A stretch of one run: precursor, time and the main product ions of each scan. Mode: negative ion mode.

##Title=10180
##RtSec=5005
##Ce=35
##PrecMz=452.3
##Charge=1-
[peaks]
* 214.1 / 13
* 255.3 / 1000
* 256.3 / 68
$$$$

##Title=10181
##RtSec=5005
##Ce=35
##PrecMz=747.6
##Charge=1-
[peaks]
* 661.4 / 16
* 687.6 / 227
* 688.7 / 1000
$$$$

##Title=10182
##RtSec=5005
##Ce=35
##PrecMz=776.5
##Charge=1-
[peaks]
* 281.3 / 29
* 716.5 / 1000
$$$$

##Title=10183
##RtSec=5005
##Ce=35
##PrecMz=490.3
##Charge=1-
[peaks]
* 210.0 / 22
* 228.2 / 18
* 279.3 / 1000
* 280.3 / 452
* 455.3 / 21
$$$$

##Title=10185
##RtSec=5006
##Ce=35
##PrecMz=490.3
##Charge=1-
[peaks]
* 210.1 / 28
* 228.2 / 16
* 279.3 / 1000
* 280.3 / 298
* 455.3 / 11
$$$$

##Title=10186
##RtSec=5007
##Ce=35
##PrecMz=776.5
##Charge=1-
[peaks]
* 281.5 / 13
* 688.6 / 23
* 716.4 / 1000
* 717.2 / 12
$$$$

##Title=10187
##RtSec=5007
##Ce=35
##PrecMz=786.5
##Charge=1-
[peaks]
* 279.4 / 25
* 281.3 / 23
* 283.4 / 51
* 284.5 / 14
* 415.3 / 39
* 416.7 / 15
* 417.4 / 36
* 418.5 / 17
* 419.3 / 137
* 420.4 / 38
* 437.3 / 43
* 438.4 / 12
* 478.5 / 11
* 699.5 / 1000
* 700.4 / 421
$$$$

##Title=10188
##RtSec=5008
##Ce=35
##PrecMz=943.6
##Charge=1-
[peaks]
* 279.4 / 151
* 452.3 / 1000
* 490.4 / 488
* 491.6 / 189
* 634.2 / 94
* 705.3 / 142
* 865.6 / 86
* 889.4 / 40
* 897.6 / 158
$$$$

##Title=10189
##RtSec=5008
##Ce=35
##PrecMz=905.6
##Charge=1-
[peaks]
* 255.3 / 222
* 283.2 / 161
* 452.3 / 1000
* 471.4 / 57
* 687.4 / 111
* 756.3 / 100
* 783.7 / 199
* 818.6 / 156
* 847.2 / 111
* 859.2 / 54
* 887.3 / 58
$$$$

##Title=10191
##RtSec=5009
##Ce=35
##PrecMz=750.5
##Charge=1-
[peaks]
* 227.3 / 11
* 255.3 / 13
* 689.2 / 85
* 689.9 / 603
* 690.5 / 1000
$$$$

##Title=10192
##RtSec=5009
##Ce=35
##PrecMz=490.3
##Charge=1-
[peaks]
* 210.1 / 25
* 228.2 / 17
* 279.3 / 1000
* 280.3 / 217
$$$$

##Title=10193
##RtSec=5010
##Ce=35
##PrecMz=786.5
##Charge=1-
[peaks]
* 279.3 / 25
* 281.3 / 21
* 282.6 / 16
* 283.4 / 63
* 284.4 / 19
* 415.3 / 59
* 416.3 / 12
* 417.3 / 56
* 418.4 / 21
* 419.3 / 152
* 420.3 / 45
* 437.4 / 46
* 699.5 / 1000
* 700.4 / 493
$$$$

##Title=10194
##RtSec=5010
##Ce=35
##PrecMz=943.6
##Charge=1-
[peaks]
* 279.7 / 38
* 295.9 / 46
* 324.4 / 24
* 452.4 / 777
* 490.4 / 1000
* 628.1 / 106
* 659.2 / 66
* 687.6 / 93
* 739.3 / 74
* 753.4 / 76
* 883.5 / 54
* 885.9 / 30
* 925.5 / 42
$$$$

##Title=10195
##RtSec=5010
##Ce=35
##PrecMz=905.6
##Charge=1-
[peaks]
* 337.2 / 62
* 452.5 / 1000
* 473.3 / 66
* 521.3 / 115
* 537.2 / 40
* 585.3 / 61
* 656.5 / 119
* 687.4 / 62
* 688.1 / 171
* 724.9 / 76
* 737.5 / 53
* 744.1 / 67
* 773.6 / 71
* 843.9 / 182
* 859.6 / 62
* 861.8 / 154
* 877.1 / 45
$$$$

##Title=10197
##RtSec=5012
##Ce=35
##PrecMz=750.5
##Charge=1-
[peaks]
* 689.6 / 234
* 690.5 / 1000
$$$$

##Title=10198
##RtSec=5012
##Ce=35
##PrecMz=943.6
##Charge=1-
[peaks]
* 293.4 / 105
* 420.9 / 87
* 452.3 / 977
* 490.3 / 1000
* 607.1 / 80
* 634.5 / 45
* 667.1 / 164
* 700.7 / 139
* 773.2 / 250
* 809.7 / 77
* 885.8 / 113
* 907.7 / 57
* 924.6 / 110
* 926.0 / 45
$$$$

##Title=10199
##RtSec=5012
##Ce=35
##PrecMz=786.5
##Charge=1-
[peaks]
* 279.3 / 20
* 281.4 / 23
* 283.3 / 63
* 284.4 / 20
* 415.3 / 35
* 417.3 / 43
* 418.3 / 17
* 419.4 / 163
* 420.4 / 31
* 435.3 / 11
* 437.3 / 38
* 699.5 / 1000
* 700.4 / 408
$$$$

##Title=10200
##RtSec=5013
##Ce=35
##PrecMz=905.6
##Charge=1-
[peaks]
* 255.2 / 307
* 303.6 / 60
* 452.4 / 1000
* 485.8 / 131
* 688.4 / 102
* 749.3 / 92
* 785.1 / 141
* 805.4 / 205
* 859.4 / 54
* 861.4 / 232
* 887.3 / 118
$$$$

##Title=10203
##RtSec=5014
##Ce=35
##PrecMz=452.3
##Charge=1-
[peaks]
* 214.2 / 14
* 255.2 / 1000
$$$$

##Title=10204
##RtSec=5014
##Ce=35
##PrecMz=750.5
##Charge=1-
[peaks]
* 227.2 / 12
* 255.3 / 15
* 689.7 / 488
* 690.5 / 1000
$$$$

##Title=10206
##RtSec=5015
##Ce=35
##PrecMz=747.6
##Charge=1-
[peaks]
* 243.2 / 12
* 392.5 / 10
* 419.0 / 22
* 465.6 / 11
* 479.1 / 15
* 496.0 / 16
* 661.6 / 18
* 662.5 / 11
* 687.6 / 24
* 688.7 / 81
* 689.7 / 1000
* 731.4 / 10
$$$$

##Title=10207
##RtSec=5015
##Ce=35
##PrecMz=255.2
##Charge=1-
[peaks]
* 82.8 / 49
* 155.1 / 87
* 165.0 / 39
* 171.1 / 43
* 183.2 / 133
* 184.0 / 50
* 195.3 / 42
* 209.0 / 58
* 211.3 / 736
* 216.9 / 98
* 218.9 / 118
* 225.1 / 75
* 227.0 / 203
* 237.2 / 1000
* 238.2 / 42
* 239.0 / 50
* 240.7 / 56
* 255.3 / 234
$$$$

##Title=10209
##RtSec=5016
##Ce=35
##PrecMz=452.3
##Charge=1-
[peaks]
* 214.1 / 18
* 255.3 / 1000
$$$$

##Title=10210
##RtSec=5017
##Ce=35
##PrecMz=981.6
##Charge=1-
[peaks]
* 452.2 / 335
* 490.4 / 1000
* 613.2 / 102
* 669.5 / 60
* 858.6 / 56
* 943.5 / 69
* 945.3 / 55
$$$$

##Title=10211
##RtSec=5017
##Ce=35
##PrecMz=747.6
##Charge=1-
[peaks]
* 283.3 / 18
* 469.0 / 21
* 522.1 / 14
* 661.5 / 12
* 662.7 / 18
* 689.6 / 1000
* 703.9 / 11
$$$$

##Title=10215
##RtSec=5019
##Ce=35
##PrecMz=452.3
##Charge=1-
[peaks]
* 214.1 / 18
* 255.2 / 1000
$$$$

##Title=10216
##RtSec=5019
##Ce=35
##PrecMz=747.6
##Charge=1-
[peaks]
* 687.6 / 1000
$$$$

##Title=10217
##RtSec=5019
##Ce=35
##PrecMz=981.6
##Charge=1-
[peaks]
* 279.3 / 169
* 390.0 / 53
* 467.1 / 45
* 490.3 / 1000
* 528.3 / 64
* 671.5 / 29
* 690.3 / 93
* 692.8 / 34
* 703.4 / 47
* 766.6 / 60
* 790.5 / 126
* 803.9 / 63
* 818.6 / 37
* 848.5 / 61
* 878.6 / 34
* 945.2 / 103
* 963.4 / 102
* 964.0 / 31
$$$$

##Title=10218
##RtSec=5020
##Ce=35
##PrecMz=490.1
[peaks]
* 210.1 / 20
* 228.2 / 17
* 279.2 / 1000
* 454.2 / 52
$$$$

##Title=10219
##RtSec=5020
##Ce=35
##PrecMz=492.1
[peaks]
* 210.0 / 21
* 228.1 / 10
* 279.3 / 428
* 280.3 / 1000
* 281.3 / 102
* 454.2 / 103
* 455.2 / 56
* 456.3 / 203
$$$$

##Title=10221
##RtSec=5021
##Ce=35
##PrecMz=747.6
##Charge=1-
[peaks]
* 687.6 / 1000
$$$$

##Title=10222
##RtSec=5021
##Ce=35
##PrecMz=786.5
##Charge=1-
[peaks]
* 279.4 / 32
* 281.2 / 21
* 283.2 / 62
* 415.4 / 36
* 417.4 / 46
* 419.4 / 117
* 435.3 / 14
* 437.4 / 48
* 454.3 / 24
* 455.3 / 11
* 456.3 / 45
* 478.4 / 13
* 699.4 / 1000
$$$$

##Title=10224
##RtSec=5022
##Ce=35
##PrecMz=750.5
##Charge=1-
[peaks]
* 690.5 / 155
* 691.5 / 1000
* 736.8 / 10
$$$$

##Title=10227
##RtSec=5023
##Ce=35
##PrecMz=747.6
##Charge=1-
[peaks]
* 687.6 / 1000
$$$$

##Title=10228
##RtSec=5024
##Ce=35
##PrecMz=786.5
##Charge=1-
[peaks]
* 279.3 / 23
* 281.3 / 26
* 283.3 / 60
* 415.3 / 36
* 417.3 / 46
* 419.3 / 143
* 435.4 / 16
* 437.4 / 39
* 454.2 / 26
* 455.2 / 18
* 456.3 / 41
* 478.4 / 11
* 699.5 / 1000
$$$$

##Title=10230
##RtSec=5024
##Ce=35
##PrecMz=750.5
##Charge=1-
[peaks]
* 690.6 / 496
* 691.5 / 1000
$$$$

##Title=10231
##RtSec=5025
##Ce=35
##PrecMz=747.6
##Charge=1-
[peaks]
* 687.9 / 43
* 689.6 / 1000
* 732.5 / 11
* 735.4 / 15
$$$$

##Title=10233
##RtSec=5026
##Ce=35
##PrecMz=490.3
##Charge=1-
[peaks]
* 210.1 / 22
* 228.0 / 14
* 279.2 / 1000
* 454.2 / 39
$$$$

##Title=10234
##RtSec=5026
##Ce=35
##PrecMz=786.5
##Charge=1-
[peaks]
* 279.3 / 28
* 281.4 / 18
* 283.3 / 59
* 415.4 / 45
* 417.3 / 46
* 419.3 / 135
* 435.4 / 14
* 437.4 / 36
* 456.4 / 21
* 478.4 / 11
* 699.4 / 1000
$$$$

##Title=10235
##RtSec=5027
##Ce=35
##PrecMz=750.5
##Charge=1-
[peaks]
* 690.6 / 349
* 691.5 / 1000
* 692.1 / 14
$$$$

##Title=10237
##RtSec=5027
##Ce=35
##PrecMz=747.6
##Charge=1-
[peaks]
* 661.3 / 12
* 687.7 / 183
* 688.7 / 1000
$$$$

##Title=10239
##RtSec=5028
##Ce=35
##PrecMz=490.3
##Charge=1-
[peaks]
* 210.1 / 19
* 228.2 / 13
* 279.3 / 1000
* 454.2 / 38
$$$$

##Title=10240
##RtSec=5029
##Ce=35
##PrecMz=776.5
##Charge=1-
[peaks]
* 255.2 / 11
* 688.4 / 29
* 716.4 / 1000
$$$$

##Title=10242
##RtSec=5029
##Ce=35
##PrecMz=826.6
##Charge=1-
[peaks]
* 766.5 / 1000
$$$$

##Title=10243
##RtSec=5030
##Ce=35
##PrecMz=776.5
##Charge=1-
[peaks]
* 282.2 / 13
* 687.6 / 25
* 716.6 / 235
* 717.5 / 1000
$$$$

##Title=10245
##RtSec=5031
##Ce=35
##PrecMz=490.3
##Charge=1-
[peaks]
* 210.1 / 19
* 228.1 / 11
* 279.2 / 1000
* 454.3 / 38
$$$$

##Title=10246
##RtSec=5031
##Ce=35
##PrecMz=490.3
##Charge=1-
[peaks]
* 210.0 / 32
* 228.1 / 22
* 279.3 / 1000
* 280.3 / 496
* 455.2 / 35
* 456.3 / 14
$$$$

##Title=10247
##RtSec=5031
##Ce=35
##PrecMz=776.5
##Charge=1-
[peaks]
* 253.3 / 10
* 281.3 / 15
* 688.5 / 59
* 689.4 / 11
* 715.9 / 142
* 716.5 / 1000
* 717.1 / 11
$$$$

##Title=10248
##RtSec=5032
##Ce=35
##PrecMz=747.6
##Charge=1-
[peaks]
* 687.7 / 201
* 688.7 / 1000
* 733.6 / 14
$$$$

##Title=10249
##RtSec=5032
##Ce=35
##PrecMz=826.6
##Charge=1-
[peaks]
* 766.4 / 1000
$$$$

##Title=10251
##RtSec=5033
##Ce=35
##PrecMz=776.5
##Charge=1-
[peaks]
* 281.2 / 13
* 688.6 / 35
* 689.7 / 14
* 715.9 / 122
* 716.5 / 1000
* 717.3 / 11
$$$$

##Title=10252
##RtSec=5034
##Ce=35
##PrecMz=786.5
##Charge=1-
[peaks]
* 279.4 / 24
* 281.3 / 23
* 282.4 / 14
* 283.4 / 67
* 284.4 / 19
* 415.3 / 49
* 416.2 / 19
* 417.3 / 46
* 418.5 / 25
* 419.3 / 151
* 420.4 / 58
* 435.3 / 13
* 436.7 / 11
* 437.3 / 37
* 438.4 / 17
* 698.9 / 56
* 699.5 / 1000
* 700.4 / 617
$$$$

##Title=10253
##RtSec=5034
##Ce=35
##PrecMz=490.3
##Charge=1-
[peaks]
* 210.1 / 27
* 228.2 / 19
* 279.3 / 1000
* 280.3 / 365
* 455.2 / 42
$$$$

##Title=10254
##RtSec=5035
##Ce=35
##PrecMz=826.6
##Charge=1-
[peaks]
* 739.3 / 10
* 766.5 / 1000
$$$$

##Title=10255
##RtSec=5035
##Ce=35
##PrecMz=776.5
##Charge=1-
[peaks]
* 227.3 / 10
* 255.3 / 11
* 687.6 / 58
* 689.5 / 19
* 716.6 / 130
* 717.5 / 1000
$$$$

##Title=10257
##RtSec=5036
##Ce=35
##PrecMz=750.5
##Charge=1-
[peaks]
* 227.2 / 11
* 255.4 / 13
* 689.0 / 33
* 689.9 / 500
* 690.6 / 1000
$$$$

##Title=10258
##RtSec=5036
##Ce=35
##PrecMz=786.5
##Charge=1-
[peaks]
* 279.2 / 23
* 281.4 / 28
* 283.3 / 61
* 284.4 / 28
* 415.3 / 54
* 416.3 / 14
* 417.4 / 53
* 418.4 / 18
* 419.3 / 151
* 420.4 / 64
* 435.2 / 10
* 437.4 / 52
* 438.4 / 28
* 457.3 / 24
* 699.4 / 1000
* 700.5 / 772
$$$$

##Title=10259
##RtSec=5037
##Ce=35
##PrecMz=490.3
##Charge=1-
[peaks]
* 210.1 / 26
* 228.2 / 21
* 279.3 / 1000
* 280.3 / 586
* 454.1 / 13
* 455.2 / 72
* 456.2 / 22
$$$$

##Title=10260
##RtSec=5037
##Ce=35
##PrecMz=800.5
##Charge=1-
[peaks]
* 277.3 / 12
* 699.5 / 22
* 713.4 / 34
* 740.5 / 1000
$$$$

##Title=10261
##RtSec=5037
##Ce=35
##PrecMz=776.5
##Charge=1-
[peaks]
* 687.6 / 47
* 716.5 / 188
* 717.5 / 1000
* 759.6 / 21
$$$$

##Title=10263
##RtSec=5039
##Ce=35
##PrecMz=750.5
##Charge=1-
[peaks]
* 227.2 / 14
* 255.3 / 13
* 689.9 / 562
* 690.5 / 1000
$$$$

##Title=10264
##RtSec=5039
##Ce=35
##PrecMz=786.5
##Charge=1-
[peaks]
* 279.4 / 32
* 281.5 / 26
* 282.5 / 19
* 283.4 / 78
* 284.4 / 22
* 415.3 / 33
* 416.2 / 13
* 417.3 / 70
* 418.3 / 19
* 419.3 / 154
* 420.4 / 62
* 435.3 / 14
* 437.4 / 35
* 438.5 / 15
* 456.2 / 16
* 699.5 / 1000
* 700.4 / 693
$$$$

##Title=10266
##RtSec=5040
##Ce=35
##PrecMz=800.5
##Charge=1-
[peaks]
* 277.4 / 11
* 456.2 / 15
* 470.3 / 32
* 713.5 / 51
* 740.4 / 1000
$$$$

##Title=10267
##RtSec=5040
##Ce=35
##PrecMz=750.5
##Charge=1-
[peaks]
* 228.4 / 15
* 464.6 / 22
* 480.1 / 11
* 690.5 / 58
* 691.7 / 217
* 692.5 / 1000
* 693.5 / 13
* 716.1 / 13
* 734.5 / 11
$$$$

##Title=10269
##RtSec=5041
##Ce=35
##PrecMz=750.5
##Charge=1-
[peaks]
* 227.3 / 11
* 255.4 / 12
* 688.7 / 29
* 689.8 / 436
* 690.5 / 1000
$$$$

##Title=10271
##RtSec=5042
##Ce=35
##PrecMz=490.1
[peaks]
* 210.1 / 25
* 228.0 / 15
* 279.3 / 1000
* 454.2 / 563
$$$$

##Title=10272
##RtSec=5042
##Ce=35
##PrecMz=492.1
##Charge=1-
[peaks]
* 210.1 / 11
* 279.3 / 242
* 280.3 / 542
* 281.4 / 48
* 445.4 / 11
* 454.2 / 478
* 455.2 / 366
* 456.2 / 1000
$$$$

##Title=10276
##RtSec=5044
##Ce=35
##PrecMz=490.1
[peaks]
* 210.1 / 27
* 228.1 / 14
* 279.2 / 1000
* 454.2 / 533
$$$$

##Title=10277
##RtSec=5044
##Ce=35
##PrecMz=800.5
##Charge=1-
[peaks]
* 456.2 / 21
* 470.1 / 33
* 713.6 / 47
* 740.5 / 1000
* 764.4 / 20
$$$$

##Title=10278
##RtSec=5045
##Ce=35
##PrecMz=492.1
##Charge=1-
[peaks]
* 210.1 / 11
* 279.2 / 158
* 280.3 / 436
* 281.3 / 47
* 454.2 / 453
* 455.2 / 354
* 456.3 / 1000
$$$$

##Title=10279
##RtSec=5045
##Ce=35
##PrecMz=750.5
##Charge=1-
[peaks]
* 305.3 / 37
* 454.4 / 11
* 464.4 / 17
* 499.4 / 11
* 690.4 / 35
* 691.7 / 198
* 692.6 / 1000
* 716.3 / 11
* 738.1 / 14
$$$$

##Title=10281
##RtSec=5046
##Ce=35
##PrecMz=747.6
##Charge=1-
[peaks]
* 687.6 / 1000
$$$$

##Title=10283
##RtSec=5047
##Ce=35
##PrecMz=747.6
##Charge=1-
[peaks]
* 457.7 / 10
* 496.2 / 15
* 662.4 / 21
* 687.6 / 19
* 688.6 / 86
* 689.6 / 1000
* 717.8 / 13
* 730.9 / 15
* 734.9 / 16
* 735.7 / 15
$$$$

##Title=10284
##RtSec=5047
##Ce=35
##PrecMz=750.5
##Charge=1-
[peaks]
* 227.4 / 15
* 256.5 / 26
* 305.2 / 29
* 419.4 / 10
* 423.0 / 12
* 690.5 / 48
* 691.8 / 497
* 692.5 / 1000
* 734.5 / 13
* 738.0 / 13
$$$$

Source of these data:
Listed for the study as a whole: food metagenome, blank sample
Mass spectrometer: LTQ-FT (Thermo Fisher Scientific)
Sample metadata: food: Bread; organism: food metagenome
Title: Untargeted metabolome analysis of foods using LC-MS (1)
